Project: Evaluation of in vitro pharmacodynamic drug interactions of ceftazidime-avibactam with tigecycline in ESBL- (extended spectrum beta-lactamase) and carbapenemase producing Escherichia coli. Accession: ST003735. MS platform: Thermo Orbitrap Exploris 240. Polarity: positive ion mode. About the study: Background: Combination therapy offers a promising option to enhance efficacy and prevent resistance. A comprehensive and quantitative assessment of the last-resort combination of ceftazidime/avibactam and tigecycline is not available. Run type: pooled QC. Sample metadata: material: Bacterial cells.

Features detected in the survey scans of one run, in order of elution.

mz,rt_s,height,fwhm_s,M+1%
120.065,608,5.5e6,8,-
414.209,608,1.5e6,7,18
304.150,608,6.7e5,10,-
256.142,608,6.7e5,9,-
751.372,609,1.5e6,8,49
175.108,609,1.4e6,11,-
388.135,609,7.7e5,9,-
358.246,609,7.5e5,9,-
458.297,609,6.9e5,9,-
515.257,609,6.1e5,6,-
104.070,610,4.3e6,20,-
587.260,610,2.6e6,7,-
179.128,610,2.3e6,8,20
398.169,610,8.0e5,7,18
437.250,610,7.1e5,8,-
110.057,610,6.6e5,7,-
60.044,612,5.9e6,9,-
191.102,612,3.0e6,9,9
88.039,612,2.5e6,8,-
269.151,612,1.8e6,7,-
74.060,612,1.7e6,19,-
269.148,612,8.7e5,6,-
410.155,612,7.9e5,6,-
269.099,612,6.1e5,11,-
568.272,613,3.8e6,15,28
270.158,613,3.4e6,16,-
251.150,613,3.2e6,43,-
525.339,613,3.2e6,22,22
270.181,613,2.9e6,12,14
345.249,613,2.3e6,8,22
269.170,613,2.2e6,15,-
269.168,613,2.1e6,15,-
457.240,613,1.8e6,9,20
271.168,613,1.5e6,16,-
513.313,613,8.5e5,7,25
110.071,613,7.3e5,12,-
269.176,613,7.0e5,10,-
588.263,613,6.5e5,9,-
681.319,613,6.4e5,6,35
83.060,613,6.3e5,10,-
